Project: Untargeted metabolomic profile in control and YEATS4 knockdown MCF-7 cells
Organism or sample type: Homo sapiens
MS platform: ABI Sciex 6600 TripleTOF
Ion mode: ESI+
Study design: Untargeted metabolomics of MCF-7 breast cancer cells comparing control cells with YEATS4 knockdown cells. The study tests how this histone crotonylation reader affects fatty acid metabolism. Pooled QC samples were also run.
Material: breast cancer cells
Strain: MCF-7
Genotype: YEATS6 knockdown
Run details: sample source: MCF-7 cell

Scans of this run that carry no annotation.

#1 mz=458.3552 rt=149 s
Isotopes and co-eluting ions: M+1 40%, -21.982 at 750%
> 40 %: 397.2697 / 399.2807 / 458.3614 | 10–40 %: 86.0990 / 136.0723 / 184.0759 / 456.4288 | ≤ 10 %: 55.0543 / 62.9352 / 124.9988 / 128.1563 / 146.9845 / 150.1552 / 157.0963 / 212.9750 / 229.0452 / 234.1180 / 244.2196

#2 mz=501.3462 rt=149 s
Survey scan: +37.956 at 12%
> 40 %: 122.0748 | 10–40 %: 380.2760 | ≤ 10 %: 81.0492 / 108.1210 / 112.0267 / 126.0443 / 136.0624 / 162.9880 / 165.9727 / 229.0941 / 279.0508 / 280.0495 / 299.1463 / 311.9319 / 312.2671 / 399.2891 / 458.3584 / 501.3457

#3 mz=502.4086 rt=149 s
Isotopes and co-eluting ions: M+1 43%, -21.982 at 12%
> 40 %: 502.4099 | 10–40 %: 85.0304 / 122.0794 | ≤ 10 %: 57.0703 / 60.0829 / 67.0554 / 79.0587 / 82.0212 / 83.0849 / 91.0573 / 93.0746 / 95.0591 / 107.0903 / 119.0887 / 123.0690 / 313.2911 / 361.2512 / 381.2935

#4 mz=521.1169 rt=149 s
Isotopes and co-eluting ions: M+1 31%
> 40 %: 136.0673 | ≤ 10 %: 502.4004

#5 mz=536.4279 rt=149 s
> 40 %: 281.0617 / 415.0441 / 536.4271 | 10–40 %: 104.1125 / 136.0624 / 147.0714 / 184.0816 / 240.1102 / 326.9744 / 341.0306 | ≤ 10 %: 73.0482 / 166.0723 / 181.0378 / 207.0404 / 221.0948 / 223.0676 / 359.0428 / 503.1283

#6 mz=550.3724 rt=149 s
> 40 %: 136.0673 / 184.0835 | 10–40 %: 71.0715 / 119.0871 / 281.0641 / 308.9111 / 503.1283 / 536.4466 / 550.3697 | ≤ 10 %: 45.9225 / 97.0342 / 104.0136 / 106.0096 / 137.0659 / 142.8817 / 147.0714 / 149.1254 / 153.1266

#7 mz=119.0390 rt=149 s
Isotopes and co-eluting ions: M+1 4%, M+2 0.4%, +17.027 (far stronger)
> 40 %: 65.0170 / 92.0282 / 119.0397 | 10–40 %: 40.0199 / 42.0343 / 43.0343 / 47.9911 / 54.0031 / 58.0610 / 59.0493 / 61.0432 / 62.9308 / 67.0313 / 74.0052 / 77.0203 / 85.0668 / 88.1085 / 91.0587

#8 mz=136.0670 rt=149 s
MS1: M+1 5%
> 40 %: 119.0397 | 10–40 %: 92.0269 / 136.0675 | ≤ 10 %: 65.0159 / 67.0313 / 94.0425 / 109.0555

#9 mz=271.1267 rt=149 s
> 40 %: 119.0397 / 136.0659 | 10–40 %: 92.0255 | ≤ 10 %: 65.0159 / 67.0302 / 94.0439 / 109.0526

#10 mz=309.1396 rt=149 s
> 40 %: 136.0675 | 10–40 %: 128.0578 / 174.0665 | ≤ 10 %: 59.0644 / 74.0064 / 91.0601 / 100.0392 / 102.0437 / 107.9722 / 111.0873 / 119.0351 / 137.0710 / 146.0626 / 158.9975 / 177.1037 / 263.1308 / 309.1388

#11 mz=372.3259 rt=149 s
> 40 %: 85.0306 | 10–40 %: 60.0819 / 372.3242 | ≤ 10 %: 81.0695 / 144.1058 / 211.2110 / 313.2467

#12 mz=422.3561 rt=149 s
> 40 %: 422.3575 | 10–40 %: 85.0331 / 125.0021 / 184.0818 / 372.3242 | ≤ 10 %: 53.0418 / 59.0601 / 60.0448 / 70.0634 / 71.0846 / 83.1106 / 86.1031 / 136.0675 / 166.0635 / 223.1414 / 229.1476 / 240.1149 / 330.3200

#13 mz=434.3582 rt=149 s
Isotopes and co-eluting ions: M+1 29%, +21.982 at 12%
> 40 %: 434.3584 | 10–40 %: 86.0978 / 125.0037 / 184.0780 | ≤ 10 %: 60.0819 / 71.0775 / 98.9905 / 166.0653 / 422.3662

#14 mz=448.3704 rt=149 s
> 40 %: 434.3555 | 10–40 %: 86.1018 / 125.0037 / 184.0780 | ≤ 10 %: 60.0830 / 85.0306 / 93.0733 / 95.0867 / 119.0934 / 133.1068 / 136.0659 / 157.0559 / 166.0653 / 265.1430 / 287.0665 / 432.9946

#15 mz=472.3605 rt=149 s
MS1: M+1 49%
> 40 %: 472.3559 | 10–40 %: 81.0708 / 85.0293 / 93.0720 / 136.0692 / 448.3706 | ≤ 10 %: 60.0819 / 67.0544 / 86.0952 / 105.0727 / 107.0847 / 119.0857 / 131.0909 / 133.1051 / 144.1109 / 169.0999 / 182.0814 / 185.1378

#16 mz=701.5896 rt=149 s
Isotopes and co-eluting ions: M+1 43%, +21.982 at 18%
> 40 %: 184.0780 | 10–40 %: 701.5878

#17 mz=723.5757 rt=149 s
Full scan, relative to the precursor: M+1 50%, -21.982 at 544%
> 40 %: 184.0799 / 723.5712 | 10–40 %: 540.4944 / 664.4872 / 701.5990 | ≤ 10 %: 86.0965 / 136.0708 / 146.9830 / 152.1337 / 174.0591 / 184.2287 / 185.0651 / 250.9978 / 274.9160 / 306.8105 / 345.2641 / 362.1229 / 588.7719

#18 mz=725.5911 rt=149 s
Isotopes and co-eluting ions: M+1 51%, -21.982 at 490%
> 40 %: 725.5837 | 10–40 %: 666.5138 / 723.5674 | ≤ 10 %: 86.0978 / 137.8999 / 146.9881 / 148.1764 / 149.1136 / 179.1426 / 182.0018 / 184.0818 / 258.0265 / 296.7015 / 305.9225 / 314.2723 / 542.5154 / 664.4980 / 723.3898

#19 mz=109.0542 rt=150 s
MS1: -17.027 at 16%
> 40 %: 40.0075 / 40.9265 / 42.0690 / 43.0398 / 46.0026 / 52.9926 / 54.0351 / 55.0314 / 55.9506 / 56.9749 / 59.9066 / 61.8938 / 62.9721 / 63.9213 / 80.0503 / 81.0429 / 82.0544 / 94.0644

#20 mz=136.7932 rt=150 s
> 40 %: 120.0416 | 10–40 %: 93.0313 | ≤ 10 %: 67.0290 / 68.0326 / 92.0255 / 94.0425 / 95.0469 / 110.0573 / 119.0382

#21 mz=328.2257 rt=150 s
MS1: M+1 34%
> 40 %: 120.0431 | 10–40 %: 92.0269 / 93.0299 / 137.0694 | ≤ 10 %: 57.0715 / 65.0159 / 66.0192 / 67.0371 / 68.0350 / 94.0425 / 95.0483 / 119.0351 / 136.0675 / 138.0583 / 184.1352 / 208.1381 / 254.1537 / 328.2263

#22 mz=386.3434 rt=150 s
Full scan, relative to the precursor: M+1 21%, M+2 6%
> 40 %: 85.0306 | 10–40 %: 136.0659 / 327.2646 | ≤ 10 %: 60.0840 / 81.0771 / 109.1010 / 144.1007 / 225.2330

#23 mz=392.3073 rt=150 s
> 40 %: 44.0507 | 10–40 %: 136.0626 / 149.0347 / 386.3463 | ≤ 10 %: 54.0372 / 57.0672 / 81.9628 / 85.0319 / 86.0939 / 115.8793 / 118.9585 / 128.8367 / 142.0315 / 164.9515 / 167.1046 / 178.1001 / 198.9675 / 315.1624

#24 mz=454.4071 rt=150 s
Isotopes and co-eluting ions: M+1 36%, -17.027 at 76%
> 40 %: 85.0306 / 454.4019 | 10–40 %: 395.3286 / 436.3583 | ≤ 10 %: 57.0354 / 60.0819 / 69.0776 / 71.0858 / 79.0525 / 83.0837 / 125.1342 / 136.0675 / 144.1092 / 269.1928 / 297.2173 / 311.2253 / 323.2675 / 325.2491

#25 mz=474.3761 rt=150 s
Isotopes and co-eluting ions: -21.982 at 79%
> 40 %: 136.0659 / 454.4049 / 474.3740 | 10–40 %: 85.0319 / 95.0867 / 109.1025 / 161.1329 / 166.0906 / 351.1383 | ≤ 10 %: 40.9660 / 48.0690 / 51.0325 / 60.0840 / 86.0952 / 93.0760 / 119.0857 / 121.1110 / 146.0728

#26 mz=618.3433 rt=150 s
> 40 %: 136.0659 | 10–40 %: 89.0649 / 311.2675 / 474.3770 | ≤ 10 %: 184.0818 / 213.1209 / 244.2396 / 263.1992 / 306.7712 / 391.0788 / 402.4918 / 425.2913 / 437.7480 / 449.1000 / 477.3692 / 481.4834 / 521.1614 / 538.9729

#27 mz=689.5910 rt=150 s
> 40 %: 184.0799 | 10–40 %: 689.5825 | ≤ 10 %: 86.1031 / 125.0069 / 126.8425 / 127.8718 / 136.0675 / 150.1123 / 167.0719 / 184.7746 / 186.1872 / 272.9203 / 298.0587 / 311.2774 / 366.1805 / 371.1618 / 546.3652 / 548.4729

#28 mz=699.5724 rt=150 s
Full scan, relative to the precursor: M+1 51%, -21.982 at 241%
> 40 %: 699.5717 | 10–40 %: 184.0799 / 640.4970 / 689.5899 | ≤ 10 %: 75.9081 / 96.9236 / 105.9982 / 114.0635 / 115.0668 / 173.9923 / 274.9486 / 295.1060 / 298.8380 / 329.7813 / 370.1283 / 392.9041 / 456.3363 / 516.4878

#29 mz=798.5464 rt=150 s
> 40 %: 136.0659 | ≤ 10 %: 56.9813 / 183.0042 / 184.0780 / 192.1696 / 193.1547 / 196.1802 / 198.2505 / 203.9743 / 206.2649 / 477.7347 / 640.5077 / 657.5389 / 663.4949 / 697.5696 / 699.5643 / 724.5884 / 739.4823

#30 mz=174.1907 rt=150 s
> 40 %: 41.0443 / 42.0343 / 43.0564 / 44.0507 / 56.0116 / 62.0631 / 65.9724 / 70.0681 / 85.0500 / 91.0601 / 100.0504 / 107.9897 / 111.1347 / 119.0719 / 130.0664 / 147.0580 / 151.8565 / 168.0871

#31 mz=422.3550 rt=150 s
> 40 %: 86.0992 / 125.0022 / 184.0780 | 10–40 %: 83.9094 / 101.0665 / 117.8422 / 128.0515 / 136.0757 / 153.1477 / 197.2328 / 228.0321 / 248.0320 / 250.1213 / 251.1826 / 253.9521 / 254.1134 / 255.3134 / 310.8337

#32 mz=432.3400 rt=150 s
> 40 %: 432.3427 | 10–40 %: 60.0830 / 86.0992 / 125.0022 / 184.0761 / 422.3662 | ≤ 10 %: 66.0740 / 71.0728 / 81.0720 / 83.0760 / 95.0867 / 107.9123 / 115.0216 / 119.0919 / 133.0889 / 135.0955 / 136.0675 / 235.8612

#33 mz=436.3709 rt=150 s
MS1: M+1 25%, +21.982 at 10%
> 40 %: 436.3759 | 10–40 %: 86.0978 / 125.0037 / 184.0800 | ≤ 10 %: 60.0819 / 71.0751 / 87.1036 / 98.9863 / 127.0088 / 166.0689 / 185.0824 / 186.0875 / 244.1408 / 376.2368 / 393.2301 / 432.3398

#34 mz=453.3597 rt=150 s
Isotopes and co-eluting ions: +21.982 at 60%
> 40 %: 436.3759 | 10–40 %: 125.0069 / 184.0761 / 435.3520 / 453.3600 | ≤ 10 %: 59.0601 / 60.0851 / 85.0345 / 86.0978 / 114.0995 / 136.0659 / 137.0677 / 166.0653 / 209.1735 / 226.2148 / 232.2085 / 322.2576 / 340.2685

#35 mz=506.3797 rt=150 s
> 40 %: 506.3780 | 10–40 %: 104.1112 / 453.3600 | ≤ 10 %: 60.0808 / 73.0724 / 86.1005 / 90.0264 / 125.0084 / 136.0675 / 155.8904 / 159.1570 / 166.0689 / 181.0361 / 184.0761 / 199.1142 / 237.0390 / 240.1040 / 435.3637

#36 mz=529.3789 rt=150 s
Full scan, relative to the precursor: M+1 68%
> 40 %: 122.0734 | 10–40 %: 408.3096 / 508.3977 | ≤ 10 %: 44.0525 / 81.0493 / 126.0398 / 240.1149

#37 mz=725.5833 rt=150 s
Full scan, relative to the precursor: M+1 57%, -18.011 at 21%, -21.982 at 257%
> 40 %: 725.5914 | 10–40 %: 666.5139 | ≤ 10 %: 86.1044 / 122.0765 / 136.0675 / 184.0819 / 229.2561 / 408.3238 / 522.1116 / 529.3845 / 540.4846 / 542.5155 / 665.4911 / 690.0624 / 704.4199

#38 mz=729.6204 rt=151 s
> 40 %: 184.0819 | 10–40 %: 725.5876 / 729.6249 | ≤ 10 %: 86.0992 / 185.0805 / 379.3973 / 542.5090 / 663.1005 / 666.5284 / 667.5084 / 670.5182 / 711.6109 / 722.1808

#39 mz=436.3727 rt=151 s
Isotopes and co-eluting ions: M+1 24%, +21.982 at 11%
> 40 %: 436.3730 | 10–40 %: 86.0992 / 125.0037 / 184.0780 | ≤ 10 %: 60.0819 / 71.0740 / 87.1009 / 98.9863 / 166.0689 / 185.0824

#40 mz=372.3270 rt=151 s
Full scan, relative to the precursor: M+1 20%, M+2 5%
> 40 %: 85.0329 | 10–40 %: 372.3285 | ≤ 10 %: 60.0839 / 95.0877 / 144.1104 / 211.2144 / 313.2458

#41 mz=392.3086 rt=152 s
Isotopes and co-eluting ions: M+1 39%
> 40 %: 44.0505 / 85.0290 | 10–40 %: 136.0687 / 149.0291 / 313.2532 / 372.3366 | ≤ 10 %: 54.9802 / 57.0702 / 60.0849 / 86.0950 / 97.1088 / 110.0790 / 120.0874 / 130.0771 / 142.0293 / 144.1171 / 150.0361 / 211.2062

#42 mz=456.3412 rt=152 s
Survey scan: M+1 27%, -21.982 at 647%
> 40 %: 397.2661 | 10–40 %: 86.0963 / 456.3379 | ≤ 10 %: 85.0290 / 146.9893 / 428.3792

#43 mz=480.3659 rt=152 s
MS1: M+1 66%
> 40 %: 480.3662 | 10–40 %: 86.0989 / 104.1123 / 397.2690 / 456.3349 | ≤ 10 %: 87.8710 / 98.9916 / 118.8401 / 136.0654 / 146.9791 / 152.8673 / 181.0298 / 184.0775 / 223.0672 / 240.1120 / 286.2614 / 353.2339 / 421.2565

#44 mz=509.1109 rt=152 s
> 40 %: 104.1080 / 509.1124 | 10–40 %: 72.0832 / 86.0950 / 181.0412 / 184.0813 / 240.1098 / 248.0688 / 314.0347 / 393.0366 / 406.0735 / 480.3755 / 481.1089 | ≤ 10 %: 120.0781 / 124.9876 / 126.8311 / 182.0353 / 187.9068

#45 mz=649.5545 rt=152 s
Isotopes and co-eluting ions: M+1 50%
> 40 %: 184.0813 / 509.3915 | 10–40 %: 185.0818 / 404.9670 / 466.3261 / 479.1165 / 509.0966 / 590.3431 | ≤ 10 %: 71.0749 / 74.0279 / 130.0483 / 136.0622 / 142.1399 / 142.8411 / 186.8488 / 197.2420 / 205.1254 / 229.8899

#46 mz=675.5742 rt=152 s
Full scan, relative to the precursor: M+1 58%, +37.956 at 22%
> 40 %: 184.0794 | 10–40 %: 675.5693

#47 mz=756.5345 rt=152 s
> 40 %: 184.0794 | 10–40 %: 573.4977 / 675.5693 / 697.4969 / 698.5626 / 722.9642 | ≤ 10 %: 86.0989 / 92.0954 / 116.0530 / 130.0419 / 134.1135 / 156.8301 / 168.8125 / 185.7879 / 201.1136 / 235.1057 / 241.0995 / 267.0725

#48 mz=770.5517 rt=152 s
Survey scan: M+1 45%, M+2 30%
> 40 %: 770.5411 | 10–40 %: 527.1121 / 711.4624 / 756.5765 | ≤ 10 %: 146.0248 / 162.9554 / 181.7794 / 184.0908 / 199.0244 / 201.0976 / 203.1696 / 207.8659 / 214.7750 / 229.9389 / 236.0893 / 251.8549 / 437.0823 / 611.4847

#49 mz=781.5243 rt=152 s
> 40 %: 722.5033 / 723.5652 | 10–40 %: 184.0832 / 262.0551 / 456.3319 / 598.5013 / 664.4996 / 711.4549 / 770.5372 | ≤ 10 %: 86.1015 / 146.9825 / 162.8836 / 185.0818 / 534.3514 / 597.5184 / 721.5252 / 723.1343 / 736.8034

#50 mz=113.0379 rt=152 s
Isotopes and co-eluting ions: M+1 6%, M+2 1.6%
> 40 %: 70.0291 / 96.0109 | 10–40 %: 40.0207 / 42.0360 / 43.0203 / 53.0037 / 68.0150 / 95.0316 / 113.0418 | ≤ 10 %: 44.0151 / 57.0511 / 58.0630 / 67.0311 / 69.0154

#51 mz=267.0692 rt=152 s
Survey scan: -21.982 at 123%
> 40 %: 135.0216 / 136.0704 / 137.0722 | 10–40 %: 68.0162 / 70.0314 / 73.0265 / 78.9561 / 82.0363 / 96.0095 / 98.9846 / 103.0282 / 139.0753 / 149.0359 / 150.0344 / 170.0217 / 194.1730 / 206.2279 / 209.1423

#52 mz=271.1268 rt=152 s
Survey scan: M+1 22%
> 40 %: 136.0638

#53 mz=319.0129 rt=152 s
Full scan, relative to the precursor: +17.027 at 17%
> 40 %: 136.0654 / 150.9844 | 10–40 %: 86.0793 / 98.9832 / 110.9803 / 112.9985 / 115.0439 / 128.9991 / 157.0502 / 171.0071 / 179.1495 / 184.0717 / 188.2056 / 194.1064 / 195.1711 / 199.0303 / 223.0063 / 241.1082

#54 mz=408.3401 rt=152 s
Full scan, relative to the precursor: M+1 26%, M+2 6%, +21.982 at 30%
> 40 %: 86.0976 / 408.3452 | 10–40 %: 125.0002 / 184.0775 | ≤ 10 %: 57.0734 / 60.0828 / 71.0761 / 98.9832 / 104.1109 / 149.0291 / 166.0666

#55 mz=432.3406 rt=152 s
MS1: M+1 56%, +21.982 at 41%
> 40 %: 184.0813 / 408.3423 / 432.3413 | 10–40 %: 86.1002 / 125.0017 / 166.0702 | ≤ 10 %: 57.0681 / 60.0849 / 67.0541 / 71.0785 / 80.9314 / 95.0877 / 97.1074 / 109.1051 / 119.0808 / 136.0654 / 169.0646 / 372.2418

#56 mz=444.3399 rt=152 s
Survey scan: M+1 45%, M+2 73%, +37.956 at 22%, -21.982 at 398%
> 40 %: 385.2630 | 10–40 %: 86.0989 / 136.0654 / 184.0794 / 266.0079 / 432.3501 / 444.3371 | ≤ 10 %: 59.0491 / 87.9764 / 125.0033 / 174.0585 / 217.1128 / 247.7435 / 271.0305 / 306.1625 / 307.0238 / 309.1328 / 325.2810

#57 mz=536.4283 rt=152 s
> 40 %: 281.0612 / 508.3897 / 536.4261 | 10–40 %: 104.1094 / 147.0711 / 240.1141 / 299.0728 / 415.0462 | ≤ 10 %: 73.0481 / 86.0989 / 96.9233 / 136.0638 / 181.0374 / 184.0851 / 223.0735 / 326.9916 / 341.0326 / 503.1211

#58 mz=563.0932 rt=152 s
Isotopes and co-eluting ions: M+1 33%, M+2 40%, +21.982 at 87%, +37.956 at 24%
> 40 %: 319.0128 / 395.0675 / 527.1121 | 10–40 %: 211.0102 / 283.0343 / 536.4326 | ≤ 10 %: 150.9879 / 160.8257 / 171.0016 / 223.0147 / 263.0183 / 281.0682 / 337.0165 / 355.0509 / 389.4284 / 394.0598 / 413.0759 / 545.1291

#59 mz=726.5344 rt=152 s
> 40 %: 667.5172 | 10–40 %: 86.1002 / 543.5192 | ≤ 10 %: 71.0726 / 87.1033 / 146.9859 / 283.0391 / 395.0759 / 521.5128 / 527.1088 / 542.5105 / 579.6326 / 666.5081

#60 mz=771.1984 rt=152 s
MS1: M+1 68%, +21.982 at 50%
> 40 %: 527.1153 / 726.5850 | 10–40 %: 395.0703 / 667.5099 | ≤ 10 %: 86.0989 / 216.8023 / 283.0367 / 542.5137 / 543.5257 / 545.1323 / 666.5335 / 711.4512 / 712.4786 / 771.2006

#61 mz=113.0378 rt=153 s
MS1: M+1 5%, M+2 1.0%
> 40 %: 70.0316 / 96.0111 | 10–40 %: 40.0199 / 42.0352 / 43.0186 / 68.0163 / 113.0391 | ≤ 10 %: 44.0161 / 53.0049 / 67.0301 / 69.0098 / 80.0502 / 95.0290

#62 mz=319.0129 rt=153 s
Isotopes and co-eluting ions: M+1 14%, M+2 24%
> 40 %: 113.0391 | ≤ 10 %: 69.0355 / 70.0280 / 96.0111 / 98.9778 / 110.9806 / 136.0723 / 150.9865 / 223.0110 / 257.2750

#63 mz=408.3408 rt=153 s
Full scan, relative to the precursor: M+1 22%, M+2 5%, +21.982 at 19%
> 40 %: 408.3404 | 10–40 %: 86.1004 / 125.0036 / 184.0798 | ≤ 10 %: 60.0829 / 71.0763 / 98.9876 / 104.1097 / 120.0846 / 166.0669 / 375.2747 / 403.1345

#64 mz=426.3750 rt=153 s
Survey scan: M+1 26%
> 40 %: 85.0305 / 426.3784 | 10–40 %: 60.0818 / 408.3347 | ≤ 10 %: 144.1074 / 255.1717 / 265.2664 / 269.1811 / 297.2147 / 311.2300 / 367.2998

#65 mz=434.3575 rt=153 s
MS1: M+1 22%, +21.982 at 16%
> 40 %: 434.3581 | 10–40 %: 86.0991 / 125.0036 / 184.0798 | ≤ 10 %: 60.0829 / 71.0727 / 166.0706 / 426.3755

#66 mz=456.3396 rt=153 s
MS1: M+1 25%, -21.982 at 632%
> 40 %: 434.3610 | 10–40 %: 86.0991 / 397.2615 | ≤ 10 %: 125.0020 / 184.0798 / 456.3359

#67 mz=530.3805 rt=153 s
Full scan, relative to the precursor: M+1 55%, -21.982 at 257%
> 40 %: 471.3024 | 10–40 %: 397.2643 / 530.3804 | ≤ 10 %: 86.0991 / 104.1154 / 149.0294 / 441.2596 / 456.3299

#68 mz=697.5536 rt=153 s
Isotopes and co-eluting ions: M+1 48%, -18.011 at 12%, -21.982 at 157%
> 40 %: 638.4778 / 697.5468 | ≤ 10 %: 86.0991 / 353.1318 / 471.3146 / 514.4835 / 530.3998 / 636.5156

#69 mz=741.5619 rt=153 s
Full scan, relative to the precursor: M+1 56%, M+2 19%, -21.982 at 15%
> 40 %: 725.5907 / 741.5583 | 10–40 %: 666.5132 / 682.4850 | ≤ 10 %: 86.0965 / 162.9594 / 542.5182 / 558.4971

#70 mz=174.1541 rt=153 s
> 40 %: 71.0526 / 115.0803 | 10–40 %: 41.0389 / 43.0564 | ≤ 10 %: 43.9621 / 51.9502 / 72.0786 / 73.8915 / 74.0220 / 74.9304 / 88.0188 / 93.0583 / 118.0695 / 119.0611 / 122.8805 / 123.9906 / 145.0571 / 146.0846

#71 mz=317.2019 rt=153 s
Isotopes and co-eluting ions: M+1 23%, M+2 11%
> 40 %: 113.0391 | ≤ 10 %: 70.0304 / 73.0303 / 96.0111 / 97.0135 / 137.0446 / 147.0868 / 196.1741 / 237.1340 / 254.1737 / 272.1776

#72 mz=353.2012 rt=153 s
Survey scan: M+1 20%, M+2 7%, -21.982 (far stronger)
> 40 %: 275.2188 | ≤ 10 %: 50.9432 / 72.0619 / 86.9488 / 121.1078 / 123.1361 / 129.0536 / 134.8619 / 136.0658 / 147.0851 / 159.0913 / 162.1316 / 176.8624 / 196.1801 / 230.1548 / 254.1871 / 272.1800 / 300.1852

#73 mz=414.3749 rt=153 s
> 40 %: 85.0318 / 414.3775 | 10–40 %: 60.0829 / 136.0674 / 279.1073 / 355.2901 / 371.2509 | ≤ 10 %: 80.9923 / 82.9658 / 84.0420 / 95.0934 / 97.1076 / 111.1198 / 144.1023 / 193.2014 / 201.0562 / 235.2484 / 275.2258

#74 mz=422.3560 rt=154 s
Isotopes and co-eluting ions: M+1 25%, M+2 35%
> 40 %: 422.3600 | 10–40 %: 86.1004 / 125.0036 / 184.0779 | ≤ 10 %: 47.9901 / 60.0840 / 71.0751 / 85.0331 / 136.0690 / 166.0688 / 179.1180 / 223.1517 / 229.1495 / 230.9400 / 279.1073 / 283.0397 / 371.2617 / 414.3775
